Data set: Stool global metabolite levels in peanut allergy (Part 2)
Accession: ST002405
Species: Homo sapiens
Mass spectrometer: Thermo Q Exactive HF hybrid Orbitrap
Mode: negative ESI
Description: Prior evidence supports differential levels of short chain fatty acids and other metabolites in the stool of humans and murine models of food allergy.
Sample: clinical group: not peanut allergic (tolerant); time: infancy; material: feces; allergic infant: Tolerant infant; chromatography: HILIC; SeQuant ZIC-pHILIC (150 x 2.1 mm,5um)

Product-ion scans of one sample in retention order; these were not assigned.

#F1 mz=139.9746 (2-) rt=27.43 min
mz,intensity
52.6449,51
67.8783,54
67.9264,60
67.9307,57
70.6945,78
70.7372,72
70.7843,56
70.7889,63
70.8110,61
73.7263,57
73.7692,58
73.8314,54
77.0210,71
77.0743,76
77.0794,100
77.0840,56
84.2473,70
96.2240,72
101.2932,51
107.8758,58
133.5297,58
155.7452,76

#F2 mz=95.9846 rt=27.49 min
mz,intensity
60.9281,5
77.9686,100

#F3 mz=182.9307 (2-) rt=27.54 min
mz,intensity
54.1239,3
56.9947,18
58.9332,4
59.9840,14
60.9920,49
70.6778,3
70.6936,3
76.9138,3
76.9355,3
76.9715,3
86.3567,3
96.2191,3
101.3525,3
107.8726,5
121.7784,3
138.5582,3
138.9407,100
155.8315,3
155.8446,4
156.9513,16
182.9310,44
200.9410,8

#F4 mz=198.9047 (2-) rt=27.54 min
mz,intensity
59.9842,4
60.9920,100
72.9684,5
154.9149,55
172.9253,7
198.9048,20

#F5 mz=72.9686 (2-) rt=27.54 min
mz,intensity
59.7254,68
65.0620,69
67.7494,66
67.7708,97
70.5169,69
70.6213,78
70.6255,78
70.6467,81
76.7872,85
76.8661,88
76.9005,93
83.9575,100
86.3590,68
87.9710,83

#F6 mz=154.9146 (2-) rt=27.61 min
mz,intensity
58.9334,12
59.9842,80
69.9450,11
72.9687,100
76.0860,11
76.2740,14
77.9367,13
79.6229,12
79.7270,14
83.2825,13
83.2960,18
83.3675,13
83.3728,13
83.4689,11
87.2060,12
91.2847,12
100.9523,11
107.8730,16
115.1791,12
124.2648,12
133.8423,13
154.9141,12

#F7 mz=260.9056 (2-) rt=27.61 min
mz,intensity
56.9943,3
59.9842,3
60.9920,100
70.0011,3
72.9687,40
76.1255,3
76.2054,3
83.1060,3
83.2837,3
83.2896,4
83.3183,3
96.2188,4
107.8717,3
116.9587,98
121.7791,3
154.9148,55
160.9489,30
172.9258,5
198.9055,51
204.9130,42
216.9155,3
260.9046,5

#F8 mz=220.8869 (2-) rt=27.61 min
mz,intensity
56.9947,25
59.9842,24
60.9918,1
72.9011,1
72.9687,9
73.4039,1
76.0721,1
76.0926,1
76.1371,1
77.9399,1
79.5076,1
87.0833,1
91.2744,1
95.7822,1
107.8763,1
121.7765,1
121.7861,1
133.6483,1
142.2985,1
184.1820,1
220.8873,100
238.8981,1

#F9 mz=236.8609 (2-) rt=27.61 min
mz,intensity
59.9842,24
60.9920,5
72.9687,38
98.9484,1
130.9383,2
236.8613,100
254.8718,1

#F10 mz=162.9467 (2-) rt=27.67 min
mz,intensity
60.9920,100
61.9872,11
62.9963,11
71.0126,6
72.9686,8
74.9668,45
118.9566,23
143.0339,6
145.0495,5

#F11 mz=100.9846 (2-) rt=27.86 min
mz,intensity
56.9947,100
60.9920,50
62.2361,4
62.2405,4
67.4226,5
70.2781,4
70.6914,5
73.3724,5
73.4009,3
73.4527,5
73.5066,5
76.6831,4
83.7258,6
86.3533,4
107.8682,7

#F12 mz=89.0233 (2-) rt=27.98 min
mz,intensity
51.8870,1
55.9049,1
58.1812,1
58.9385,1
70.5957,1
70.6161,1
70.6209,1
71.0125,2
73.4703,1
73.6291,1
73.6622,1
74.0519,1
76.8750,1
77.9453,1
83.7424,1
84.0254,1
86.3653,1
87.0074,1
89.0234,100
96.1338,1
96.2276,1
101.6684,1

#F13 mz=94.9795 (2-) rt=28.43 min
mz,intensity
76.9690,100
94.9798,39

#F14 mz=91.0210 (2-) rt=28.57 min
mz,intensity
59.9662,10
74.9898,100
75.9612,5
91.0211,17
93.0004,68

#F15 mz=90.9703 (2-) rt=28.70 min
mz,intensity
59.0128,2
59.9662,13
74.9897,100
75.9612,5
90.9704,13
93.0004,74

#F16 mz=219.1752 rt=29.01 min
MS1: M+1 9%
mz,intensity
77.9426,1
107.8766,1
183.9296,1
219.1756,100

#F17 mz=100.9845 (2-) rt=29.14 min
mz,intensity
56.9947,100
60.9921,56
64.8322,2
64.9659,3
67.5391,3
70.3429,2
70.4067,3
70.4113,3
70.4245,3
70.4289,3
73.3921,3
76.5876,4
76.6354,3
76.6808,3
76.7121,3
77.9332,3
80.0264,3
80.1145,3
80.1311,3
83.7773,3
96.2162,3
107.8696,3

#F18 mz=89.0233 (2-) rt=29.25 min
mz,intensity
54.1240,1
59.0126,1
67.5407,1
70.4118,1
70.4160,1
70.4214,1
70.4282,1
70.4473,1
70.4512,1
71.0126,2
73.4087,1
73.4438,1
73.4771,1
76.6339,1
76.6771,1
76.7068,1
83.8440,1
87.0077,2
89.0234,100
96.2234,1
106.7250,1
107.8717,1

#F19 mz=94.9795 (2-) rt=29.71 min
mz,intensity
58.9708,3
76.9690,100
94.9798,41

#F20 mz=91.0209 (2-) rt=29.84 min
mz,intensity
59.9662,10
74.9898,100
75.9611,5
91.0212,17
93.0004,66

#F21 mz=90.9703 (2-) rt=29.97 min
mz,intensity
59.9662,11
74.9897,100
75.9613,4
90.9704,11
93.0003,67
